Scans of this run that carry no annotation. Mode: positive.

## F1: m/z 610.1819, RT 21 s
strong (>30%): 221.084 285.009 355.069
medium (5-30%): 149.045 239.094 281.051 299.061 400.984 415.035 418.996
weak (<5%): 167.055 266.999 344.974

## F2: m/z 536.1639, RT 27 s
strong (>30%): 149.045 281.051 299.061 415.036
medium (5-30%): 167.055 221.085 223.064 326.965 341.017 344.976 359.029
weak (<5%): 147.066 225.043 239.095

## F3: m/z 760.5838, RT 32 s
strong (>30%): 183.998
medium (5-30%): 281.031 282.008 283.069 429.205 503.083 504.149 505.275 575.349 606.541 742.669
weak (<5%): 370.979 431.200 751.284

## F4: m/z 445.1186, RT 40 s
strong (>30%): 429.071
medium (5-30%): 340.981 399.962 426.926
weak (<5%): 427.918

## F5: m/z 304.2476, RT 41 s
strong (>30%): 241.052 285.968 287.181
medium (5-30%): 118.106 122.111 127.026 164.888 199.088 207.055 218.882 259.822 261.241 278.805 301.057

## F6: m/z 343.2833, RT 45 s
strong (>30%): 231.135 243.121 324.946
medium (5-30%): 101.082 119.079 213.211 240.167 258.271 280.311 283.204 284.992 299.041 301.062 326.008

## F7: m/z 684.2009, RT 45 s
strong (>30%): 221.084 341.017 355.070 359.028 429.090
medium (5-30%): 149.045 167.055 225.043 239.094 281.049 285.010 299.061 400.986 563.991

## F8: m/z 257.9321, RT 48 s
strong (>30%): 240.213 241.198
medium (5-30%): 118.114 154.037 171.171 173.175 201.159 202.179 214.036 215.132 216.088 217.046 223.225 239.115

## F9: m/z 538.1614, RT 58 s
strong (>30%): 505.169 521.101
medium (5-30%): 281.031 282.999 520.019
weak (<5%): 282.098

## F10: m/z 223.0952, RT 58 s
strong (>30%): 164.957
medium (5-30%): 106.905 109.102 128.954 182.894 182.916 182.967 196.932 205.159
weak (<5%): 205.126

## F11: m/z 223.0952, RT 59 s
strong (>30%): 176.999 205.177
medium (5-30%): 149.034 165.067 195.049 207.103
weak (<5%): 137.028 181.119 206.070

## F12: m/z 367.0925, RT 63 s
strong (>30%): 308.925 340.025 349.361
medium (5-30%): 233.130 292.900 306.960 322.051 331.238 350.294
weak (<5%): 117.040 175.080 219.217 284.868 321.108

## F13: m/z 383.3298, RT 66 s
strong (>30%): 247.165 337.894 338.682 365.056 366.102
medium (5-30%): 174.191 255.207 267.824 293.966 323.088 324.823 340.923 341.896 346.845

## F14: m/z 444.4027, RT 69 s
strong (>30%): 381.331 399.154 400.923 426.076 426.741
medium (5-30%): 169.010 265.189 267.327 356.077 359.907 368.430 380.674 386.935 427.469

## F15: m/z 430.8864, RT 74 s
strong (>30%): 318.897 320.910
medium (5-30%): 208.910
weak (<5%): 210.923 413.020

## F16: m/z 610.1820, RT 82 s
strong (>30%): 221.084 285.009 355.070
medium (5-30%): 149.045 239.095 281.051 299.061 400.985 415.035 418.995
weak (<5%): 167.056 344.977

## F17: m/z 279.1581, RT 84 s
strong (>30%): 205.014
medium (5-30%): 148.981 167.042 261.130
weak (<5%): 243.209

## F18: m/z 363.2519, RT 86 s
strong (>30%): 99.077 247.008
medium (5-30%): 149.031 264.987 344.850
weak (<5%): 302.886 318.882 346.014

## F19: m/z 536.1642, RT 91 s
strong (>30%): 149.045 281.051 299.061 415.036
medium (5-30%): 167.055 221.084 223.063 239.094 341.017 344.976 359.027
weak (<5%): 147.065 225.042 326.963

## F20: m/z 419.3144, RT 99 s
strong (>30%): 127.033 275.088 293.075
medium (5-30%): 149.005 373.861 401.177
weak (<5%): 358.851 375.854 402.230

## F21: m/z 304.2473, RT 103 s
strong (>30%): 164.969 258.949 286.171 287.101
medium (5-30%): 112.864 148.033 183.068 224.107 241.130 246.724 258.257 259.953 268.202 289.953

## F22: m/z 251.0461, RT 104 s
strong (>30%): 175.026 233.152
medium (5-30%): 117.041 135.121 137.051 177.102 191.044 192.999 205.123 207.133 209.081 210.011 215.085 223.159

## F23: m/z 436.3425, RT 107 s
strong (>30%): 98.984
medium (5-30%): 128.953 162.142 176.038 208.124 210.950 212.947 252.849

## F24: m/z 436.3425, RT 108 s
strong (>30%): 391.326
medium (5-30%): 322.923 324.851 418.171
weak (<5%): 323.953 373.296

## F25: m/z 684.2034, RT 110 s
strong (>30%): 221.084 341.017 355.069 359.028
medium (5-30%): 149.045 225.042 239.094 281.051 285.008 299.060 351.662 400.982 429.088 475.004

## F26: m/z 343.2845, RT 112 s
strong (>30%): 231.128 240.198 243.065 325.162
medium (5-30%): 101.115 119.085 163.013 202.969 280.294 298.305 299.010 299.784 315.159 326.101

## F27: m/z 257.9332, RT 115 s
strong (>30%): 241.195
medium (5-30%): 133.934 152.172 159.099 171.138 183.178 184.111 185.888 197.091 213.125 217.182 218.020 239.220
weak (<5%): 200.946

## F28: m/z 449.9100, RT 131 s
strong (>30%): 364.903 404.974 432.314 432.978
medium (5-30%): 123.164 245.210 351.097 368.386 384.953 386.930 389.663 390.951 406.844 408.914

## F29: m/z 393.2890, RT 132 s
strong (>30%): 148.959 150.042 280.190 281.174 347.884 375.214
medium (5-30%): 114.095 150.983 169.049 203.099 262.237 279.124 308.741 365.162

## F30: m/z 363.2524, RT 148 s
strong (>30%): 99.106 247.037
medium (5-30%): 148.974 265.196 344.917
weak (<5%): 318.131

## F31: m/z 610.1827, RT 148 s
strong (>30%): 355.070
medium (5-30%): 149.045 221.084 239.095 281.051 285.009 299.062 400.985 415.036 418.995
weak (<5%): 167.055 266.999 344.976 425.326

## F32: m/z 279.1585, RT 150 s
strong (>30%): 204.998
medium (5-30%): 148.967 166.978 261.250
weak (<5%): 237.027 243.201 251.288 262.146

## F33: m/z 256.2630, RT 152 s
strong (>30%): 220.180 238.261 239.171
medium (5-30%): 99.115 121.083 142.078 146.118 183.078 185.132 200.041 212.118 213.963 214.974 215.980

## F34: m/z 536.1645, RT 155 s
strong (>30%): 149.045 281.051 299.061 415.036
medium (5-30%): 167.055 221.084 223.062 341.017 344.976 359.028
weak (<5%): 147.065 225.044 239.095 326.967

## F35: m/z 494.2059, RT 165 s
strong (>30%): 338.326 449.236
medium (5-30%): 431.374 436.231 448.282 476.346
weak (<5%): 352.838 450.029 477.322 489.417

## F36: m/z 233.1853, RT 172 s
strong (>30%): 233.189
medium (5-30%): 134.106 135.116 143.085 163.075 170.117 173.131 174.085 187.111 187.149 188.130 205.089 215.109 215.143

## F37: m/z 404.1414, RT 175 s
strong (>30%): 359.229 386.135 387.316
medium (5-30%): 155.058 204.143 206.059 214.147 256.057 263.219 281.991 327.988 341.229 380.842 393.355

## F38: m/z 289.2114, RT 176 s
strong (>30%): 244.072
medium (5-30%): 106.090 271.136 272.142
weak (<5%): 168.179 226.111 227.197 243.148 253.127

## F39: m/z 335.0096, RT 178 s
strong (>30%): 136.926 198.221 316.102 317.280 318.147 326.697
medium (5-30%): 115.152 182.108 241.083 279.001 292.227 293.263 299.253 302.095

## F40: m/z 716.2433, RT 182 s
strong (>30%): 563.323 698.433
medium (5-30%): 268.107 505.540 531.443 638.218 644.470 671.060 679.836 683.693 692.891 693.761 697.440 707.300

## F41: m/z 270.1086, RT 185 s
strong (>30%): 136.062 137.065
medium (5-30%): 138.068 270.109

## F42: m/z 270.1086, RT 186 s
strong (>30%): 136.017 137.053
medium (5-30%): 138.012
weak (<5%): 252.140

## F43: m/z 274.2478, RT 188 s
strong (>30%): 139.057 142.070
medium (5-30%): 172.135 184.131 193.122 196.111 201.161 211.133 239.178 257.137 257.190
weak (<5%): 95.930

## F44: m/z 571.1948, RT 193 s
strong (>30%): 122.956 553.398
medium (5-30%): 449.272 527.391 535.379 552.438 554.437 562.500
weak (<5%): 294.205 328.274 453.320 508.342 525.510 534.768

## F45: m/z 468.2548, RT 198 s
strong (>30%): 450.309 451.373 459.372
medium (5-30%): 267.115 332.024 405.259 423.323 432.307 436.298 449.378
weak (<5%): 368.359 433.223

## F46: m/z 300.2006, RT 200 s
strong (>30%): 268.205 282.217 283.142
medium (5-30%): 131.031 136.032 168.137 170.849 177.924 194.206 204.115 236.196 254.036 265.123 272.277

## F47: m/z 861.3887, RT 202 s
strong (>30%): 654.782 676.566 697.156 713.219 773.643 774.495 779.174 801.405
medium (5-30%): 207.951 675.545 762.923 763.630 802.431 829.575

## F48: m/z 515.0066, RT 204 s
strong (>30%): 104.992 186.995 268.998

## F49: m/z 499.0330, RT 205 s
strong (>30%): 104.992 186.995 268.998
medium (5-30%): 171.021 253.024

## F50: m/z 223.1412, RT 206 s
strong (>30%): 177.049 205.116 207.114
medium (5-30%): 128.971 139.101 152.978 156.898 163.127 179.052 187.120 194.009 194.985 206.153 208.911

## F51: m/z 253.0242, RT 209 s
strong (>30%): 195.069 235.182
medium (5-30%): 147.120 151.132 171.132 175.027 177.062 181.090 186.990 192.953 197.163 207.215 217.178 236.226

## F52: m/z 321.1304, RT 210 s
strong (>30%): 208.971 211.094 303.169
medium (5-30%): 149.112 189.981 204.811 220.940 239.227 247.075 258.148 259.175 276.194 285.228 304.146

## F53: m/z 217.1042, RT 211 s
strong (>30%): 172.077 173.063
medium (5-30%): 111.098 155.056 182.202 199.122 200.173
weak (<5%): 175.022 189.187

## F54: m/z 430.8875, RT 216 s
strong (>30%): 318.867 320.826
medium (5-30%): 208.866 210.860

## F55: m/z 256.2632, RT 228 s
strong (>30%): 224.147 238.127 239.186
medium (5-30%): 171.929 206.155 211.139 213.797 220.265 221.204 228.239
weak (<5%): 142.061 143.155 188.173 212.885

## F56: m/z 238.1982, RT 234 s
strong (>30%): 193.102 220.077 221.205
medium (5-30%): 206.071 206.964 208.151 210.135
weak (<5%): 160.089

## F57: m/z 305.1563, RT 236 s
strong (>30%): 287.105 288.050
medium (5-30%): 137.121 210.103 213.108 221.120 244.904 247.027 259.116 261.202 269.073 273.252
weak (<5%): 223.056 242.219

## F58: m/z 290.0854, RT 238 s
strong (>30%): 272.141 273.143
medium (5-30%): 156.100 170.192 227.157 231.162 245.135 255.182
weak (<5%): 189.100 213.207 230.133 232.222 237.182 271.144

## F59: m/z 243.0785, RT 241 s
strong (>30%): 225.025
medium (5-30%): 197.096 198.015 224.077 226.020

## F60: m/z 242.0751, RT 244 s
strong (>30%): 224.000
medium (5-30%): 197.008 207.005 222.989 224.962
weak (<5%): 179.028 196.206

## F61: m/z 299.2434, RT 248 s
strong (>30%): 281.190 282.150
medium (5-30%): 235.178 241.166 267.224
weak (<5%): 215.237 239.182 253.268

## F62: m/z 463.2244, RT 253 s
strong (>30%): 445.248
medium (5-30%): 221.047 444.292 446.203
weak (<5%): 427.309 431.319

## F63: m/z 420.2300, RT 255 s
strong (>30%): 420.231
medium (5-30%): 166.042 245.084 249.078 249.115 250.118 263.095 384.183 385.168 402.194
weak (<5%): 206.073 231.068 263.120 275.094

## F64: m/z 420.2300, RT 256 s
strong (>30%): 402.153
medium (5-30%): 245.018 249.164 250.028 262.999 384.130 403.163

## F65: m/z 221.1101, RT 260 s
strong (>30%): 157.110 175.109 193.060 203.132 204.081
medium (5-30%): 87.041 90.098 123.095 146.946 152.976 171.093 173.212 185.088 202.086

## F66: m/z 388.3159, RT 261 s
strong (>30%): 138.128 221.110 275.094 352.246
medium (5-30%): 189.087 231.068 232.092 245.084 247.095 300.152 350.229 370.173 371.143 371.183

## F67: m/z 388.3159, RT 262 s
strong (>30%): 330.324 352.306 370.269 371.363
medium (5-30%): 229.183 231.997 252.156 301.111 325.118 328.152 339.099 350.286 353.187 356.279

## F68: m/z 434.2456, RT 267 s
strong (>30%): 263.026 416.193
medium (5-30%): 245.071 398.179
weak (<5%): 417.170

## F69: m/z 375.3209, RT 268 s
strong (>30%): 233.084 234.087
medium (5-30%): 171.149 172.152 204.057 205.060
weak (<5%): 307.172 358.177

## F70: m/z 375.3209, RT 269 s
strong (>30%): 233.030 234.065 235.087 307.087 357.215 358.170
medium (5-30%): 204.071 216.055 216.979 257.216 289.276 305.197 339.197 359.201

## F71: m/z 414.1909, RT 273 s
strong (>30%): 396.238 397.247
medium (5-30%): 261.098 355.358 356.254 395.441
weak (<5%): 219.198 244.028 269.322 351.363 369.235

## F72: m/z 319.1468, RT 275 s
strong (>30%): 301.173
medium (5-30%): 102.092 124.141 208.981 221.130 235.289 241.190 261.035 278.043 283.217 284.271 287.128 300.329 302.161

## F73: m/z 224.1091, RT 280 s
strong (>30%): 150.088 179.065 206.100
medium (5-30%): 178.100 181.097 196.178 207.255

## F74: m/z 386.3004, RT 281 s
strong (>30%): 340.177 350.219 368.115
medium (5-30%): 199.922 274.264 281.218 286.069 300.298 303.084 305.110 328.161 342.065 354.237 369.406

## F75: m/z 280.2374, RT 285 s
strong (>30%): 262.123 263.036
medium (5-30%): 165.885 174.088 223.170 235.789
weak (<5%): 90.118

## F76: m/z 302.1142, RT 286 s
strong (>30%): 159.081 205.896 212.929 284.165
medium (5-30%): 135.820 150.158 188.119 217.969 227.929

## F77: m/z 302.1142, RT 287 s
strong (>30%): 284.084 285.142
medium (5-30%): 93.062 170.150 175.199 186.106 200.122 204.038 215.158 239.234 257.172 266.100 267.145 287.027

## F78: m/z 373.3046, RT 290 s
strong (>30%): 233.058 290.145 355.166 356.161
medium (5-30%): 150.900 187.099 221.026 292.227 310.310 328.252 341.330 357.248
weak (<5%): 284.139 308.318

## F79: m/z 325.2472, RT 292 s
strong (>30%): 290.178 307.167 308.162
medium (5-30%): 255.117 272.128 273.103 291.141
weak (<5%): 262.201

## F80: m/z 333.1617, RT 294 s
strong (>30%): 221.072 290.232
medium (5-30%): 147.117 315.215
weak (<5%): 129.841 203.111 204.111 207.159 300.092

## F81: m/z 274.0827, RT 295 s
strong (>30%): 256.274 257.192
medium (5-30%): 118.102 121.147 150.148 161.116 173.205 175.220 199.082 212.166 229.151 238.131 242.197 246.163

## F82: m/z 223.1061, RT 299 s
strong (>30%): 176.940 205.089 206.023
medium (5-30%): 139.016 145.005 163.046 165.091 167.049 179.010 187.107 207.153
weak (<5%): 147.079 149.091

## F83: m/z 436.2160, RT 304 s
strong (>30%): 265.070 418.189
medium (5-30%): 247.096 248.065 400.190
weak (<5%): 373.267 391.365 418.794

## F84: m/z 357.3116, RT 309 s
strong (>30%): 339.244 340.153
medium (5-30%): 170.142 175.096 192.936 199.173 213.008 294.032 303.129 311.229 312.152 321.200 322.263 327.065

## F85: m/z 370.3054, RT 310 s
strong (>30%): 352.293 353.277
medium (5-30%): 224.069 240.098 241.160 242.084 294.156 307.186 311.298 312.350 324.338 325.243 334.212 338.247

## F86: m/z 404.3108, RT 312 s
strong (>30%): 247.029 386.150
medium (5-30%): 185.157 233.046 276.174 294.226 341.060 359.236 387.152

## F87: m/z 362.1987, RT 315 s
strong (>30%): 279.050 345.104
medium (5-30%): 157.049 159.153 206.102 344.194
weak (<5%): 209.088

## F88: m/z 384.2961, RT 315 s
strong (>30%): 194.115
medium (5-30%): 129.091 180.100 210.110 224.126 266.137 284.147 348.216
weak (<5%): 115.075 210.091 240.124

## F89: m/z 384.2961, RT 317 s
strong (>30%): 194.175 348.316 366.172 367.215 384.297
medium (5-30%): 180.004 221.207 224.112 252.218 254.301 266.029 284.210 338.283 351.074

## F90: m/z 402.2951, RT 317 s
strong (>30%): 233.084 385.167
medium (5-30%): 170.095 204.059 206.073 276.195 366.228 384.184
weak (<5%): 91.969 117.136 144.888 187.231 199.181 238.146

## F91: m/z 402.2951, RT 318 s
strong (>30%): 233.047 339.140 357.249 384.102 385.158
medium (5-30%): 202.080 210.032 233.988 261.152 321.242 344.300 346.125 365.181 366.149

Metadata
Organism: Mus musculus
Acquired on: LTQ Orbitrap Velos
Strain: C57BL/6J
Treatment: West Nile virus E218A mutant
Extract: MPLEx chloroform/methanol, lipid phase
Material: brain cortex
Time: 6 days
Method: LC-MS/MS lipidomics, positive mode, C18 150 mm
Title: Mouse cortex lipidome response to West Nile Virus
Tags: omics, lipidomics, WNV
MassIVE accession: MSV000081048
